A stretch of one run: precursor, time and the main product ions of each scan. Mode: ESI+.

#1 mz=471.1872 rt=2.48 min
peak 140.048 0.238
peak 143.069 0.182
peak 193.030 0.182
peak 213.064 0.203
peak 271.057 0.186
peak 298.111 0.199
peak 301.156 0.177
peak 325.073 0.190
peak 328.169 0.247
peak 332.343 0.325
peak 342.067 0.238
peak 377.064 0.177
peak 381.071 0.186
peak 383.277 0.177
peak 395.042 0.221
peak 409.998 0.203
peak 412.225 0.212
peak 427.138 0.199
peak 469.176 0.320
peak 469.246 0.312
peak 469.390 0.221
peak 471.180 1.000

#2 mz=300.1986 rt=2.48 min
peak 102.093 0.448
peak 137.059 0.384
peak 159.091 0.464
peak 165.093 0.384
peak 171.076 0.368
peak 193.143 0.792
peak 202.109 0.400
peak 213.096 0.440
peak 219.155 0.392
peak 228.229 0.376
peak 232.133 0.352
peak 239.261 0.400
peak 247.134 0.432
peak 257.248 1.000
peak 261.860 0.424
peak 263.244 0.368
peak 276.265 0.376
peak 281.128 0.352
peak 281.168 0.392
peak 285.122 0.728
peak 285.241 0.392
peak 298.138 0.368

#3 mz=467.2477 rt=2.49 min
peak 120.079 0.304
peak 120.097 0.196
peak 157.826 0.279
peak 162.069 0.235
peak 219.064 0.225
peak 229.217 0.250
peak 251.051 0.225
peak 251.966 0.235
peak 279.113 0.250
peak 283.155 0.407
peak 286.031 0.211
peak 316.186 0.221
peak 323.113 0.216
peak 348.282 0.216
peak 352.204 0.221
peak 423.702 0.270
peak 428.962 0.284
peak 437.715 0.240
peak 438.136 0.289
peak 439.144 0.265
peak 459.066 0.279
peak 467.243 1.000

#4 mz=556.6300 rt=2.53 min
peak 94.056 0.685
peak 128.092 0.863
peak 163.081 0.781
peak 182.080 0.740
peak 217.080 0.808
peak 227.112 0.698
peak 230.949 0.630
peak 274.277 0.753
peak 279.113 0.877
peak 283.151 1.000
peak 286.182 0.617
peak 343.102 0.617
peak 347.165 0.822
peak 351.722 0.630
peak 357.132 0.617
peak 403.060 0.617
peak 512.505 0.918
peak 532.910 0.822
peak 546.655 0.698
peak 547.232 0.863
peak 554.083 0.904
peak 554.277 0.904

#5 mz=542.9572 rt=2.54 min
peak 114.095 0.467
peak 129.067 0.438
peak 129.103 0.476
peak 131.048 0.476
peak 157.066 0.524
peak 159.118 0.486
peak 183.059 0.486
peak 241.158 0.552
peak 250.972 0.428
peak 253.105 0.505
peak 281.138 0.600
peak 283.152 0.867
peak 337.182 0.505
peak 356.065 0.543
peak 371.164 0.514
peak 401.157 0.505
peak 415.151 0.428
peak 509.993 0.505
peak 526.493 1.000
peak 539.791 0.562
peak 540.198 0.590
peak 542.962 0.590

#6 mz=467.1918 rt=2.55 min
peak 170.036 0.067
peak 198.095 0.073
peak 199.121 0.083
peak 223.909 0.082
peak 226.088 0.067
peak 244.059 0.065
peak 267.146 0.072
peak 270.965 0.065
peak 272.753 0.068
peak 273.115 0.075
peak 291.085 0.073
peak 295.077 0.063
peak 308.113 0.065
peak 325.170 0.087
peak 368.779 0.085
peak 390.152 0.082
peak 399.075 0.097
peak 405.056 0.070
peak 429.147 0.103
peak 431.814 0.067
peak 449.746 0.097
peak 467.190 1.000

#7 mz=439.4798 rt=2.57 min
peak 92.950 0.123
peak 103.071 0.119
peak 106.051 0.166
peak 125.087 0.136
peak 129.098 0.146
peak 139.054 0.138
peak 143.124 0.140
peak 221.078 0.159
peak 286.109 0.132
peak 296.176 0.119
peak 342.218 0.117
peak 408.703 0.117
peak 413.487 0.123
peak 417.202 0.119
peak 425.162 0.121
peak 426.723 0.159
peak 430.975 0.134
peak 434.973 0.376
peak 435.222 0.354
peak 435.723 0.187
peak 437.237 1.000
peak 439.474 0.433

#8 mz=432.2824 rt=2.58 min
peak 133.084 0.130
peak 149.095 0.103
peak 185.082 0.139
peak 203.972 0.109
peak 205.091 0.118
peak 209.152 0.118
peak 240.741 0.118
peak 265.165 0.103
peak 287.042 0.127
peak 298.111 0.142
peak 318.924 0.118
peak 327.203 0.159
peak 390.460 0.189
peak 395.220 0.150
peak 397.246 0.139
peak 397.665 0.133
peak 415.252 1.000
peak 416.187 0.133
peak 416.249 0.327
peak 417.257 0.136
peak 425.852 0.171
peak 432.282 0.112

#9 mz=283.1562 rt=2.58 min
peak 103.081 0.154
peak 134.952 0.157
peak 135.045 0.192
peak 160.086 0.140
peak 173.130 0.140
peak 186.886 0.199
peak 193.088 0.192
peak 193.996 0.178
peak 200.982 0.154
peak 202.925 0.189
peak 205.114 0.168
peak 208.054 0.203
peak 223.058 0.199
peak 245.910 0.164
peak 247.129 0.304
peak 247.235 0.140
peak 251.086 0.206
peak 265.143 0.196
peak 266.074 0.192
peak 267.120 0.147
peak 281.134 0.290
peak 283.154 1.000

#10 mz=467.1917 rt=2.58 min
peak 107.049 0.304
peak 137.062 0.323
peak 186.082 0.228
peak 191.072 0.323
peak 197.077 0.253
peak 227.047 0.240
peak 235.102 0.247
peak 247.041 0.260
peak 254.852 0.348
peak 257.103 0.285
peak 258.142 0.285
peak 265.101 0.310
peak 283.071 0.260
peak 298.029 0.253
peak 302.045 0.304
peak 303.184 0.335
peak 313.196 0.253
peak 323.131 0.215
peak 363.099 0.209
peak 455.708 0.380
peak 464.274 0.209
peak 467.191 1.000

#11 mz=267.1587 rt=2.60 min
peak 107.088 0.187
peak 109.105 0.196
peak 116.064 0.173
peak 134.998 0.187
peak 151.040 0.133
peak 154.130 0.222
peak 174.984 0.173
peak 180.952 0.160
peak 185.109 0.138
peak 190.871 0.218
peak 193.124 0.200
peak 209.120 0.209
peak 228.964 0.240
peak 229.123 0.133
peak 249.106 0.236
peak 249.151 0.178
peak 251.127 0.302
peak 261.201 0.160
peak 265.068 0.182
peak 265.104 0.311
peak 265.144 0.520
peak 267.160 1.000

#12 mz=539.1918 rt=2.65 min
peak 177.144 0.161
peak 210.129 0.161
peak 235.090 0.174
peak 268.113 0.168
peak 297.174 0.181
peak 317.188 0.174
peak 334.141 0.306
peak 334.191 0.229
peak 350.097 0.348
peak 358.156 0.165
peak 375.156 0.168
peak 442.269 0.206
peak 449.139 0.177
peak 452.989 0.194
peak 454.239 0.181
peak 467.496 0.171
peak 480.470 0.252
peak 518.832 0.197
peak 520.810 0.255
peak 532.065 0.190
peak 536.569 0.181
peak 539.186 1.000

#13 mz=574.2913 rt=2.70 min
peak 132.082 0.301
peak 169.049 0.327
peak 181.049 1.000
peak 199.057 0.333
peak 211.096 0.301
peak 250.112 0.288
peak 307.091 0.301
peak 318.220 0.366
peak 326.175 0.301
peak 327.096 0.320
peak 343.111 0.458
peak 347.143 0.294
peak 356.001 0.314
peak 407.716 0.294
peak 476.723 0.320
peak 486.115 0.373
peak 526.502 0.307
peak 528.020 0.359
peak 558.214 0.510
peak 564.229 0.294
peak 571.302 0.340
peak 571.804 0.386

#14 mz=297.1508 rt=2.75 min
peak 93.917 0.305
peak 130.080 0.312
peak 131.046 0.292
peak 131.085 0.299
peak 132.055 0.292
peak 149.060 0.338
peak 162.102 0.338
peak 177.099 0.299
peak 211.074 0.955
peak 212.081 0.591
peak 216.992 0.325
peak 221.154 0.344
peak 225.048 0.325
peak 233.093 0.325
peak 240.238 0.292
peak 249.078 0.390
peak 257.081 0.299
peak 258.086 0.312
peak 258.105 0.351
peak 279.136 1.000
peak 286.051 0.305
peak 295.152 0.318

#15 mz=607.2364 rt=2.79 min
peak 131.078 0.381
peak 215.088 0.336
peak 230.049 0.373
peak 246.989 0.351
peak 247.219 0.403
peak 267.110 0.299
peak 294.085 0.313
peak 307.158 0.343
peak 309.096 0.313
peak 317.100 0.321
peak 323.134 0.373
peak 338.170 0.299
peak 344.043 0.328
peak 508.114 0.328
peak 522.174 0.366
peak 528.194 0.343
peak 537.105 0.313
peak 558.501 0.396
peak 570.958 0.313
peak 605.224 1.000
peak 605.307 0.627
peak 607.237 0.463

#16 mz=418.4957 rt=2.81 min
peak 120.868 0.676
peak 123.046 0.635
peak 129.105 0.959
peak 132.105 0.729
peak 139.129 0.757
peak 183.084 0.743
peak 189.121 0.716
peak 244.131 0.811
peak 256.039 0.635
peak 287.133 0.743
peak 307.070 0.838
peak 312.151 0.784
peak 342.093 0.743
peak 343.099 0.946
peak 344.058 0.648
peak 357.114 0.784
peak 364.105 0.905
peak 399.222 1.000
peak 402.222 0.689
peak 416.276 0.784
peak 416.771 0.703
peak 418.492 0.797

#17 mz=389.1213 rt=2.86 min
peak 123.044 0.552
peak 133.036 0.490
peak 149.022 0.448
peak 161.103 0.500
peak 163.071 0.469
peak 165.067 0.510
peak 167.062 0.427
peak 191.001 0.438
peak 192.978 0.521
peak 193.036 0.521
peak 197.080 0.490
peak 203.118 0.615
peak 207.091 0.448
peak 209.100 0.542
peak 241.078 0.448
peak 259.083 0.479
peak 282.007 0.490
peak 312.137 0.448
peak 313.161 1.000
peak 371.114 0.458
peak 373.080 0.552
peak 386.228 0.604

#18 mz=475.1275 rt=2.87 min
peak 123.048 0.283
peak 138.094 0.283
peak 145.031 0.278
peak 153.072 0.283
peak 166.089 0.353
peak 181.045 0.300
peak 191.091 0.241
peak 195.132 0.246
peak 205.040 0.241
peak 205.102 0.300
peak 239.104 0.257
peak 261.104 0.246
peak 261.141 0.273
peak 297.152 0.358
peak 314.180 0.283
peak 406.123 0.267
peak 415.493 0.326
peak 460.185 0.267
peak 472.276 0.257
peak 473.178 1.000
peak 473.212 0.353
peak 475.122 0.396

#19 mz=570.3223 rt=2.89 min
peak 187.072 0.101
peak 205.048 0.099
peak 237.115 0.108
peak 249.106 0.105
peak 267.126 0.112
peak 282.984 0.108
peak 283.154 0.127
peak 372.158 0.110
peak 407.172 0.159
peak 413.164 0.105
peak 440.213 0.114
peak 440.410 0.101
peak 477.102 0.099
peak 523.170 0.108
peak 532.566 0.105
peak 543.089 0.108
peak 548.901 0.114
peak 559.621 0.103
peak 567.311 0.099
peak 567.358 0.101
peak 568.098 0.103
peak 570.318 1.000

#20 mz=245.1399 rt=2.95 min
peak 97.934 0.313
peak 117.067 0.245
peak 125.096 0.288
peak 127.016 0.239
peak 130.996 0.227
peak 138.065 0.368
peak 141.186 0.294
peak 144.985 0.196
peak 164.983 0.227
peak 167.021 0.288
peak 171.099 0.251
peak 185.835 0.251
peak 186.911 0.276
peak 189.116 0.331
peak 207.028 0.276
peak 207.133 0.233
peak 211.151 0.331
peak 214.088 0.337
peak 227.132 0.356
peak 229.108 0.491
peak 231.143 0.221
peak 245.137 1.000

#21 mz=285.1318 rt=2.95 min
peak 105.028 0.143
peak 106.042 0.314
peak 121.100 0.329
peak 123.037 0.371
peak 147.118 0.236
peak 151.035 0.314
peak 157.968 0.286
peak 167.066 0.307
peak 175.139 0.379
peak 177.171 0.350
peak 191.182 0.264
peak 193.996 0.343
peak 208.951 0.264
peak 221.071 0.343
peak 225.054 0.229
peak 241.069 0.257
peak 267.110 0.271
peak 269.222 0.286
peak 273.112 0.286
peak 283.101 0.293
peak 283.152 0.457
peak 285.128 1.000

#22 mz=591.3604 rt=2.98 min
peak 130.100 0.266
peak 133.086 0.498
peak 146.073 0.232
peak 175.096 0.237
peak 177.110 0.845
peak 203.081 0.237
peak 215.915 0.237
peak 219.117 0.227
peak 230.095 0.266
peak 265.148 0.386
peak 349.167 0.319
peak 350.202 0.232
peak 367.210 0.261
peak 460.300 0.237
peak 521.701 0.232
peak 547.308 0.227
peak 551.048 0.290
peak 561.364 0.295
peak 564.764 0.237
peak 582.278 0.232
peak 588.369 0.285
peak 591.365 1.000

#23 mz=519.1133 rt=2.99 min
peak 123.039 0.324
peak 164.965 0.317
peak 193.044 0.331
peak 207.839 0.367
peak 228.877 0.417
peak 237.114 0.324
peak 265.142 0.353
peak 292.122 0.374
peak 325.116 0.317
peak 349.227 0.453
peak 357.124 0.388
peak 369.219 0.353
peak 378.124 0.317
peak 385.126 0.338
peak 403.137 0.374
peak 428.274 0.446
peak 512.907 0.403
peak 513.290 0.360
peak 514.156 0.360
peak 517.095 0.439
peak 517.215 0.338
peak 519.119 1.000

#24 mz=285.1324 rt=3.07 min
peak 127.114 0.089
peak 139.082 0.087
peak 140.044 0.085
peak 153.129 0.083
peak 173.998 0.131
peak 174.106 0.081
peak 175.097 0.075
peak 179.003 0.143
peak 191.122 0.079
peak 201.075 0.137
peak 207.051 0.095
peak 217.902 0.099
peak 219.102 0.089
peak 224.129 0.081
peak 225.218 0.077
peak 230.125 0.081
peak 233.111 0.105
peak 247.232 0.089
peak 251.121 0.089
peak 283.155 0.196
peak 283.262 0.081
peak 285.130 1.000

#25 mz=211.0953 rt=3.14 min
peak 80.992 0.084
peak 99.048 0.069
peak 108.062 0.080
peak 111.080 0.075
peak 117.069 0.065
peak 122.074 0.064
peak 125.029 0.061
peak 139.033 0.076
peak 154.132 0.077
peak 160.036 0.094
peak 168.072 0.104
peak 169.086 0.083
peak 173.914 0.062
peak 176.863 0.066
peak 177.055 0.146
peak 178.059 0.068
peak 180.064 0.076
peak 191.068 0.130
peak 193.052 0.079
peak 195.117 0.061
peak 209.079 0.564
peak 211.095 1.000

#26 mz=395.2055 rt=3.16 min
peak 111.055 0.067
peak 123.039 0.064
peak 133.097 0.086
peak 139.070 0.062
peak 153.964 0.071
peak 169.082 0.080
peak 179.069 0.062
peak 181.062 0.080
peak 201.078 0.091
peak 205.079 0.064
peak 209.074 0.074
peak 211.036 0.064
peak 217.112 0.067
peak 231.119 0.077
peak 260.128 0.073
peak 284.059 0.065
peak 316.767 0.073
peak 333.134 0.065
peak 359.121 0.070
peak 392.712 0.068
peak 393.189 0.121
peak 395.204 1.000

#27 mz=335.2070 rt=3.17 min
peak 161.183 0.090
peak 181.056 0.105
peak 188.984 0.067
peak 197.004 0.086
peak 197.119 0.067
peak 207.059 0.132
peak 211.001 0.078
peak 216.128 0.094
peak 237.890 0.078
peak 240.170 0.078
peak 243.075 0.075
peak 243.205 0.076
peak 258.826 0.107
peak 275.092 0.082
peak 275.121 0.078
peak 275.168 0.130
peak 288.102 0.096
peak 305.680 0.076
peak 319.173 0.099
peak 333.171 0.143
peak 333.207 0.090
peak 335.206 1.000

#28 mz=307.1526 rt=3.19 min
peak 94.987 0.095
peak 98.973 0.065
peak 151.082 0.065
peak 156.820 0.065
peak 167.140 0.063
peak 181.064 0.066
peak 207.033 0.061
peak 225.738 0.082
peak 231.137 0.059
peak 236.058 0.100
peak 250.005 0.066
peak 250.717 0.075
peak 259.095 0.070
peak 272.178 0.084
peak 287.032 0.057
peak 288.051 0.084
peak 289.194 0.090
peak 291.100 0.091
peak 291.306 0.057
peak 292.084 0.059
peak 305.134 0.149
peak 307.151 1.000

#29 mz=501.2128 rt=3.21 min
peak 96.074 0.356
peak 106.075 0.452
peak 133.088 0.356
peak 143.899 0.365
peak 181.051 0.435
peak 229.045 0.374
peak 241.062 0.400
peak 247.078 0.365
peak 303.971 0.557
peak 309.169 0.391
peak 354.052 0.391
peak 372.054 0.409
peak 380.190 0.383
peak 381.118 0.583
peak 408.123 0.478
peak 413.257 0.435
peak 424.272 0.391
peak 448.776 0.374
peak 453.163 0.365
peak 495.972 0.557
peak 498.203 0.400
peak 501.206 1.000

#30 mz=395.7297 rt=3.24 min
peak 125.007 0.321
peak 133.087 1.000
peak 144.076 0.580
peak 155.103 0.346
peak 166.086 0.333
peak 177.112 0.370
peak 188.102 0.445
peak 207.102 0.321
peak 210.111 0.500
peak 211.123 0.358
peak 221.138 0.321
peak 228.738 0.358
peak 232.129 0.920
peak 254.143 0.426
peak 262.149 0.537
peak 276.165 0.358
peak 362.718 0.327
peak 383.090 0.327
peak 384.239 0.592
peak 384.736 0.642
peak 385.238 0.376
peak 393.254 0.636

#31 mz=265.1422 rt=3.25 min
peak 101.061 0.098
peak 118.086 0.170
peak 128.983 0.105
peak 138.932 0.121
peak 138.993 0.124
peak 141.094 0.134
peak 143.079 0.121
peak 155.105 0.134
peak 167.104 0.137
peak 191.116 0.150
peak 195.118 0.101
peak 209.036 0.160
peak 209.115 0.141
peak 211.137 0.111
peak 222.067 0.177
peak 229.124 0.124
peak 231.134 0.127
peak 234.115 0.144
peak 246.066 0.118
peak 249.143 0.157
peak 263.128 0.183
peak 265.139 1.000

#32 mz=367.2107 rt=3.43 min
peak 138.180 0.069
peak 170.057 0.053
peak 208.109 0.054
peak 210.929 0.052
peak 222.161 0.051
peak 232.170 0.061
peak 234.124 0.052
peak 241.087 0.069
peak 251.119 0.140
peak 251.272 0.053
peak 252.126 0.062
peak 292.295 0.077
peak 303.315 0.071
peak 308.166 0.064
peak 309.176 0.086
peak 335.175 0.053
peak 337.105 0.060
peak 350.209 0.057
peak 365.138 0.062
peak 365.189 0.193
peak 365.237 0.061
peak 367.208 1.000

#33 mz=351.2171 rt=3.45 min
peak 166.998 0.230
peak 181.785 0.199
peak 187.025 0.265
peak 207.076 0.245
peak 220.128 0.209
peak 235.001 0.224
peak 249.144 0.219
peak 258.873 0.204
peak 262.112 0.281
peak 263.131 0.296
peak 277.106 0.250
peak 285.080 0.204
peak 285.120 0.245
peak 293.007 0.276
peak 293.141 0.393
peak 303.078 0.398
peak 335.208 0.230
peak 336.229 0.260
peak 337.051 0.286
peak 349.122 0.214
peak 349.188 0.418
peak 351.214 1.000

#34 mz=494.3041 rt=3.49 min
peak 133.084 1.000
peak 146.092 0.469
peak 147.104 0.462
peak 166.091 0.415
peak 177.109 0.569
peak 178.131 0.508
peak 181.053 0.508
peak 186.166 0.392
peak 199.122 0.400
peak 222.149 0.408
peak 240.142 0.369
peak 241.142 0.377
peak 257.110 0.431
peak 287.180 0.392
peak 288.176 0.385
peak 303.180 0.531
peak 309.201 0.592
peak 328.224 0.400
peak 442.722 0.492
peak 466.674 0.661
peak 483.289 0.392
peak 492.785 0.385

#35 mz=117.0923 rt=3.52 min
peak 93.925 0.181
peak 114.089 0.093
peak 117.090 1.000

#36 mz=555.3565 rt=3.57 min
peak 181.043 0.257
peak 221.136 0.251
peak 243.171 0.257
peak 245.158 0.251
peak 262.144 0.309
peak 325.091 0.267
peak 352.133 0.283
peak 406.199 0.283
peak 437.236 0.257
peak 487.806 0.267
peak 510.142 0.314
peak 523.862 0.288
peak 537.334 0.366
peak 546.833 0.335
peak 547.329 0.330
peak 549.318 0.309
peak 549.820 0.696
peak 550.333 0.262
peak 553.156 0.403
peak 553.319 0.356
peak 553.337 0.461
peak 555.355 1.000

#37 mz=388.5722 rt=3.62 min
peak 133.087 0.476
peak 155.101 0.514
peak 177.111 1.000
peak 195.079 0.600
peak 199.124 0.590
peak 202.098 0.505
peak 217.077 0.476
peak 222.144 0.543
peak 230.076 0.533
peak 243.150 0.981
peak 253.121 0.476
peak 265.162 0.609
peak 270.130 0.495
peak 295.099 0.467
peak 315.161 0.638
peak 327.226 0.495
peak 356.133 0.467
peak 359.154 0.533
peak 371.156 0.476
peak 371.191 0.505
peak 373.219 0.609
peak 386.255 0.467

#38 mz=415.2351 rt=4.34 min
peak 110.034 0.130
peak 125.096 0.097
peak 137.062 0.201
peak 167.070 0.137
peak 171.110 0.109
peak 176.044 0.100
peak 191.069 0.100
peak 227.127 0.118
peak 228.149 0.116
peak 231.119 0.100
peak 265.149 0.102
peak 293.065 0.109
peak 294.180 0.118
peak 303.135 0.121
peak 317.213 0.107
peak 329.010 0.130
peak 379.236 0.100
peak 381.258 0.104
peak 397.284 0.111
peak 399.199 0.109
peak 413.271 0.104
peak 415.232 1.000

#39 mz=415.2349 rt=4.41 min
peak 82.037 0.130
peak 119.089 0.127
peak 125.099 0.159
peak 163.086 0.098
peak 171.104 0.098
peak 177.120 0.110
peak 181.048 0.103
peak 181.088 0.135
peak 227.064 0.103
peak 227.127 0.342
peak 237.068 0.108
peak 264.110 0.108
peak 265.100 0.110
peak 269.774 0.137
peak 309.166 0.100
peak 318.739 0.125
peak 323.174 0.103
peak 359.226 0.117
peak 396.150 0.100
peak 413.262 0.154
peak 413.329 0.100
peak 415.233 1.000

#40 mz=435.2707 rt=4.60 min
peak 167.070 0.188
peak 197.124 0.244
peak 229.042 0.188
peak 234.160 0.183
peak 255.176 0.208
peak 263.079 0.213
peak 277.185 0.183
peak 290.112 0.228
peak 327.118 0.223
peak 331.799 0.183
peak 341.144 0.188
peak 341.199 0.203
peak 342.170 0.264
peak 347.199 0.193
peak 370.068 0.218
peak 375.274 0.203
peak 400.086 0.249
peak 411.967 0.213
peak 417.259 0.193
peak 433.214 0.452
peak 433.260 0.401
peak 435.273 1.000

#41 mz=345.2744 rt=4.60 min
peak 115.035 0.469
peak 130.052 0.469
peak 135.121 0.407
peak 151.074 0.691
peak 165.090 0.531
peak 176.105 0.370
peak 225.181 0.518
peak 226.218 1.000
peak 239.289 0.531
peak 255.173 0.358
peak 281.219 0.876
peak 291.211 0.395
peak 297.157 0.555
peak 299.053 0.432
peak 307.004 0.531
peak 311.209 0.568
peak 323.021 0.370
peak 325.245 0.457
peak 343.106 0.481
peak 343.187 0.518
peak 343.215 0.580
peak 345.278 0.580

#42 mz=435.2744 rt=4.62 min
peak 121.063 0.117
peak 137.071 0.103
peak 138.054 0.124
peak 141.105 0.108
peak 142.095 0.140
peak 164.148 0.101
peak 177.120 0.126
peak 192.091 0.151
peak 202.073 0.103
peak 224.082 0.114
peak 229.142 0.222
peak 245.139 0.126
peak 269.928 0.117
peak 270.104 0.108
peak 345.033 0.119
peak 357.230 0.117
peak 392.137 0.101
peak 403.169 0.137
peak 421.265 0.124
peak 433.220 0.121
peak 433.259 0.325
peak 435.272 1.000

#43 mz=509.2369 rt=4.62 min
peak 102.069 0.592
peak 111.074 0.544
peak 124.084 1.000
peak 129.081 0.485
peak 144.069 0.505
peak 149.119 0.534
peak 155.100 0.524
peak 168.109 0.699
peak 177.111 0.981
peak 177.129 0.524
peak 188.105 0.554
peak 194.859 0.534
peak 199.130 0.466
peak 212.124 0.524
peak 221.136 0.796
peak 245.133 0.437
peak 293.112 0.534
peak 296.190 0.524
peak 379.143 0.544
peak 423.211 0.456
peak 507.276 0.961
peak 507.336 0.855

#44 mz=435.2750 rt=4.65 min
peak 167.073 0.134
peak 168.085 0.150
peak 173.123 0.150
peak 181.088 0.185
peak 186.107 0.169
peak 186.128 0.209
peak 209.080 0.185
peak 225.852 0.134
peak 251.130 0.150
peak 256.074 0.217
peak 274.152 0.169
peak 287.177 0.161
peak 293.143 0.236
peak 303.159 0.185
peak 314.141 0.201
peak 317.164 0.138
peak 357.253 0.142
peak 387.230 0.224
peak 416.252 0.213
peak 433.246 0.295
peak 433.253 0.394
peak 435.275 1.000

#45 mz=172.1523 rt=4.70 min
peak 97.991 0.291
peak 113.018 0.350
peak 115.031 0.214
peak 130.005 0.350
peak 132.005 0.470
peak 150.015 0.427
peak 172.154 1.000

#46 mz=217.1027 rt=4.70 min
peak 107.084 0.232
peak 139.000 0.225
peak 151.148 0.152
peak 171.071 0.318
peak 179.067 0.311
peak 201.160 0.219
peak 207.954 0.271
peak 217.106 1.000

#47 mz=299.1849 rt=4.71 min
peak 149.022 0.126
peak 155.125 0.129
peak 184.816 0.143
peak 198.070 0.109
peak 203.004 0.129
peak 203.174 0.106
peak 207.134 0.131
peak 213.053 0.137
peak 215.146 0.097
peak 238.987 0.120
peak 239.129 0.149
peak 240.234 0.531
peak 254.090 0.114
peak 255.106 0.109
peak 257.231 0.106
peak 268.912 0.134
peak 269.261 0.123
peak 281.038 0.140
peak 282.234 0.106
peak 283.054 0.103
peak 297.067 0.111
peak 299.182 1.000

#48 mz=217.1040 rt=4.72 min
peak 131.000 0.198
peak 132.142 0.143
peak 148.895 0.147
peak 179.144 0.151
peak 189.096 0.134
peak 190.042 0.118
peak 195.947 0.151
peak 201.041 0.071
peak 205.211 0.227
peak 217.103 1.000

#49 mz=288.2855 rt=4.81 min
peak 109.070 0.256
peak 128.052 0.195
peak 158.118 0.200
peak 175.103 0.210
peak 183.043 0.231
peak 187.944 0.031
peak 197.038 0.277
peak 205.259 0.113
peak 216.210 0.205
peak 234.749 0.046
peak 242.238 0.195
peak 248.118 0.277
peak 249.132 0.123
peak 253.184 0.179
peak 272.267 0.231
peak 275.128 0.154
peak 284.727 0.082
peak 286.291 0.185
peak 288.289 1.000

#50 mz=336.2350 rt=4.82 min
peak 102.057 0.174
peak 109.028 0.155
peak 151.011 0.197
peak 160.134 0.142
peak 201.996 0.129
peak 203.081 0.145
peak 205.014 0.187
peak 243.128 0.171
peak 248.077 0.190
peak 270.114 0.126
peak 277.089 0.132
peak 281.129 0.123
peak 290.139 0.165
peak 295.128 0.139
peak 298.263 0.126
peak 300.867 0.145
peak 301.219 0.174
peak 316.278 0.142
peak 317.252 0.174
peak 333.985 0.161
peak 334.294 1.000
peak 334.349 0.145

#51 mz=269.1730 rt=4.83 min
peak 93.038 0.226
peak 97.026 0.213
peak 123.114 0.360
peak 135.084 0.384
peak 136.817 0.323
peak 139.975 0.030
peak 157.062 0.250
peak 193.038 0.329
peak 207.131 0.238
peak 211.099 0.402
peak 221.074 0.250
peak 223.130 0.744
peak 224.136 0.274
peak 225.075 0.122
peak 238.099 0.219
peak 252.121 0.238
peak 267.087 0.207
peak 267.153 0.293
peak 269.171 1.000

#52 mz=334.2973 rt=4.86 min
peak 102.053 0.141
peak 107.086 0.117
peak 123.041 0.103
peak 151.111 0.077
peak 179.040 0.071
peak 217.104 0.083
peak 223.097 0.075
peak 224.240 0.081
peak 269.245 0.137
peak 279.237 0.097
peak 280.198 0.081
peak 280.265 0.075
peak 291.153 0.097
peak 293.123 0.073
peak 298.276 0.238
peak 313.971 0.085
peak 316.283 0.381
peak 317.290 0.208
peak 319.191 0.067
peak 332.191 0.075
peak 332.282 0.075
peak 334.296 1.000

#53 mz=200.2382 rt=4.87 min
peak 88.865 0.203
peak 89.039 0.219
peak 110.973 0.089
peak 155.971 0.398
peak 158.006 0.309
peak 158.958 0.285
peak 159.978 0.138
peak 182.962 0.317
peak 183.963 0.285
peak 184.087 0.260
peak 187.993 0.496
peak 189.020 0.317
peak 198.056 0.309
peak 200.241 1.000

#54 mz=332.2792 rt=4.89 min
peak 76.930 0.375
peak 132.105 0.663
peak 135.003 0.838
peak 137.090 0.550
peak 150.112 0.525
peak 155.110 0.325
peak 159.071 0.588
peak 171.099 0.525
peak 183.140 0.637
peak 201.044 0.700
peak 227.197 0.625
peak 234.934 0.350
peak 249.006 0.450
peak 263.073 0.700
peak 266.210 0.487
peak 269.833 0.588
peak 279.227 0.512
peak 298.273 0.525
peak 316.290 0.925
peak 317.285 0.525
peak 318.167 0.537
peak 332.282 1.000

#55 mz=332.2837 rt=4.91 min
peak 117.044 0.349
peak 146.901 0.698
peak 146.918 0.413
peak 170.117 0.667
peak 181.158 0.587
peak 186.123 1.000
peak 192.768 0.556
peak 205.085 0.603
peak 211.065 0.698
peak 223.168 0.730
peak 228.076 0.540
peak 230.822 0.381
peak 253.182 0.571
peak 254.192 0.651
peak 265.181 0.698
peak 267.804 0.698
peak 272.973 0.714
peak 277.835 0.381
peak 288.923 0.730
peak 295.227 0.667
peak 299.157 0.587
peak 314.183 0.698

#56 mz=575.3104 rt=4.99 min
peak 155.108 0.619
peak 158.965 0.548
peak 163.165 0.536
peak 187.851 0.655
peak 193.113 0.595
peak 227.173 0.595
peak 319.184 0.643
peak 336.204 0.643
peak 345.259 0.631
peak 351.193 0.548
peak 377.162 0.595
peak 382.841 0.560
peak 415.252 0.595
peak 514.057 0.583
peak 547.304 0.560
peak 559.800 0.595
peak 565.474 0.738
peak 566.416 0.679
peak 573.190 0.548
peak 573.300 0.786
peak 573.369 0.714
peak 575.307 1.000

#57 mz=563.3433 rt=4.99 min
peak 154.056 0.241
peak 222.257 0.267
peak 265.098 0.288
peak 276.149 0.267
peak 294.218 0.272
peak 308.096 0.267
peak 321.099 0.309
peak 338.210 0.325
peak 346.214 0.299
peak 427.361 0.267
peak 437.891 0.293
peak 444.281 0.257
peak 447.295 0.283
peak 455.208 0.246
peak 462.651 0.314
peak 475.994 0.288
peak 503.314 0.241
peak 529.251 0.267
peak 559.042 0.299
peak 560.335 0.246
peak 561.215 0.278
peak 561.342 1.000

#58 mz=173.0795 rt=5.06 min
peak 102.142 0.224
peak 115.050 0.248
peak 131.032 0.180
peak 131.092 0.118
peak 133.010 0.050
peak 137.099 0.267
peak 160.994 0.081
peak 166.020 0.193
peak 171.097 0.323
peak 173.078 1.000

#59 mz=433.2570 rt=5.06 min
peak 124.134 0.319
peak 219.149 0.271
peak 241.093 0.264
peak 248.058 0.312
peak 287.147 0.312
peak 289.096 0.250
peak 291.164 0.299
peak 294.112 0.340
peak 311.273 0.375
peak 334.331 0.347
peak 336.062 0.243
peak 349.934 0.340
peak 352.332 0.361
peak 356.836 0.250
peak 365.223 0.243
peak 393.162 0.250
peak 415.258 0.319
peak 415.785 0.292
peak 417.264 0.250
peak 430.241 0.278
peak 431.247 0.479
peak 433.263 1.000

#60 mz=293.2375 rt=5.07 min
peak 97.085 0.221
peak 107.049 0.226
peak 128.900 0.156
peak 143.103 0.196
peak 149.129 0.261
peak 160.133 1.000
peak 161.138 0.281
peak 174.995 0.211
peak 181.014 0.176
peak 199.018 0.206
peak 215.047 0.241
peak 217.151 0.141
peak 235.136 0.216
peak 239.058 0.171
peak 259.198 0.216
peak 260.272 0.166
peak 260.812 0.090
peak 273.217 0.246
peak 276.010 0.070
peak 277.182 0.236
peak 278.177 0.156
peak 291.187 0.216

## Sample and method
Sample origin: Homo sapiens
Instrument: maXis
Method: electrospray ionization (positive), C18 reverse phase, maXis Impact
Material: skin swab
Clinical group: healthy
Extract: ethanol-water (1:1)
Dataset: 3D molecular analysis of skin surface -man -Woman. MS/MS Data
